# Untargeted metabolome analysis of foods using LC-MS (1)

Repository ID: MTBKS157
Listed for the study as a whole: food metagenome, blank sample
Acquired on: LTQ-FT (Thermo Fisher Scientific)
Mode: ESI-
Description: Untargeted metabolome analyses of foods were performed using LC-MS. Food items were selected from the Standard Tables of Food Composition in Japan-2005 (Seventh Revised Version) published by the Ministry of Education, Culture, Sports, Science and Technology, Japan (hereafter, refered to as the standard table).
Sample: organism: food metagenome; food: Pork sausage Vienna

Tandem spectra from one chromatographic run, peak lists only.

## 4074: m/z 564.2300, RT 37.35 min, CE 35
546.229 : 100%
529.222 : 36%
518.371 : 4%
502.288 : 5%
485.343 : 8%
474.222 : 5%

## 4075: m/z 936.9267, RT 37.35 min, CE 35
919.661 : 89%
918.959 : 100%
915.065 : 14%
910.441 : 26%
891.471 : 17%
871.662 : 15%
854.000 : 9%
807.089 : 32%
798.091 : 33%
788.809 : 35%

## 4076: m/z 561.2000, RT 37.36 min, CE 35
543.281 : 100%
542.357 : 50%
525.146 : 41%
524.192 : 38%
516.304 : 35%
515.439 : 29%
514.713 : 33%
473.358 : 25%
431.306 : 38%
340.234 : 29%

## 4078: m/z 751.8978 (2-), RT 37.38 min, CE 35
1297.673 : 4%
1296.632 : 12%
648.044 : 100%

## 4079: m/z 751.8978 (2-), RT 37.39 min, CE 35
1298.815 : 6%
1297.779 : 10%
1296.692 : 20%
734.376 : 4%
657.280 : 6%
648.671 : 68%
647.978 : 100%

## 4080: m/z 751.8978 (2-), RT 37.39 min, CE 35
1298.790 : 6%
1297.631 : 13%
1296.858 : 5%
649.596 : 6%
648.995 : 35%
648.340 : 100%

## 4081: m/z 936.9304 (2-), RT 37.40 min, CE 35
1226.728 : 8%
921.990 : 8%
919.655 : 73%
918.827 : 100%
913.164 : 9%
900.583 : 10%
879.411 : 12%
807.729 : 13%
806.898 : 22%
798.307 : 22%

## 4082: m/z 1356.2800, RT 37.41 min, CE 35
1338.806 : 9%
1337.852 : 100%
1333.586 : 7%
1329.787 : 5%
1325.564 : 5%
1324.833 : 15%
1315.932 : 13%
1307.755 : 4%
691.617 : 5%

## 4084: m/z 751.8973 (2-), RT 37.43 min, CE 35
1297.733 : 7%
1296.709 : 10%
648.976 : 6%
648.118 : 100%

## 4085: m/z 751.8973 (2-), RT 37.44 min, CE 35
1297.641 : 5%
1296.669 : 12%
648.016 : 100%

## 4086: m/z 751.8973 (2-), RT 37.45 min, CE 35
1298.686 : 5%
1297.705 : 11%
657.475 : 4%
649.027 : 39%
648.352 : 100%

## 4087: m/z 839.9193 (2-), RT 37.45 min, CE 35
1111.641 : 17%
822.059 : 60%
821.035 : 9%
818.014 : 15%
813.007 : 5%
809.057 : 100%
800.046 : 20%
789.705 : 5%
787.064 : 13%
778.227 : 6%

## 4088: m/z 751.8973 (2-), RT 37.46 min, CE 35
1298.843 : 8%
1297.950 : 7%
649.093 : 100%
648.235 : 31%

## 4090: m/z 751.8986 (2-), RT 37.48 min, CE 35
1297.681 : 8%
1296.727 : 14%
648.580 : 17%
647.978 : 100%

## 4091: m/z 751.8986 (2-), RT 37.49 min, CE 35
1297.708 : 9%
1296.709 : 13%
648.661 : 47%
647.944 : 100%

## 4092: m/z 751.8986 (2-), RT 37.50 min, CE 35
1298.677 : 9%
1297.736 : 15%
657.706 : 6%
649.019 : 28%
648.346 : 100%

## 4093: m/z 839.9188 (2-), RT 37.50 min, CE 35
1111.513 : 7%
830.946 : 6%
822.008 : 53%
818.356 : 8%
809.075 : 100%
800.172 : 18%
787.035 : 5%
775.477 : 5%

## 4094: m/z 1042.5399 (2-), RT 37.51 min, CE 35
1992.861 : 100%
1024.319 : 8%
938.486 : 60%
929.547 : 17%
890.115 : 6%

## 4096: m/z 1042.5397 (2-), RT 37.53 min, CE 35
1024.748 : 5%
1024.055 : 6%
947.607 : 6%
938.622 : 100%
929.578 : 45%
890.084 : 7%
880.951 : 4%

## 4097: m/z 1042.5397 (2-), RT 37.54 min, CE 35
1025.071 : 12%
1024.466 : 7%
938.746 : 100%
930.126 : 23%
929.499 : 12%

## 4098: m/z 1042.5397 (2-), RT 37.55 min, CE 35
1997.010 : 21%
1025.588 : 6%
1024.948 : 12%
939.194 : 100%
938.527 : 11%
930.287 : 46%
929.556 : 7%
881.768 : 5%

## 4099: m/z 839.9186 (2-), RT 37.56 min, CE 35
1111.543 : 18%
831.011 : 7%
822.169 : 56%
821.059 : 17%
818.100 : 10%
809.053 : 100%
800.597 : 7%
799.808 : 19%
742.858 : 8%
506.320 : 7%

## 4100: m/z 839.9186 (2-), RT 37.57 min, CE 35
1111.611 : 15%
823.136 : 6%
822.204 : 53%
818.260 : 13%
810.051 : 7%
809.151 : 100%
800.273 : 22%
796.427 : 10%
787.280 : 12%
629.349 : 6%

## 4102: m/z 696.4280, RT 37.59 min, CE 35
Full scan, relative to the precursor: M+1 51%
678.506 : 100%
565.296 : 12%
467.496 : 34%

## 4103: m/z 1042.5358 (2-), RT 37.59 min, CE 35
1025.252 : 4%
1024.503 : 8%
985.096 : 5%
939.202 : 61%
938.575 : 100%
930.165 : 21%
929.444 : 41%
890.226 : 8%
863.592 : 7%

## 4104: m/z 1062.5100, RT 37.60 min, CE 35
1045.446 : 6%
1044.511 : 100%
1039.913 : 17%
1027.503 : 23%
957.574 : 7%
954.776 : 4%
947.577 : 4%
913.438 : 15%

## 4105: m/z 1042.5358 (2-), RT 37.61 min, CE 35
1993.592 : 5%
952.502 : 5%
938.532 : 100%
930.684 : 5%
929.630 : 34%

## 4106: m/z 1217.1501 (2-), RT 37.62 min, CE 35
1495.763 : 10%
1199.734 : 23%
1199.066 : 67%
1190.626 : 38%
1186.052 : 100%
1177.631 : 16%
1176.895 : 43%
1168.264 : 10%
1146.388 : 20%
1007.161 : 11%

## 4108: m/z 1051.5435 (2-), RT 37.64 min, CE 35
1033.736 : 47%
947.793 : 100%
938.813 : 41%

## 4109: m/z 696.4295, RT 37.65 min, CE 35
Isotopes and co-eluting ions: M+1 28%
678.507 : 100%
565.409 : 10%
467.416 : 30%
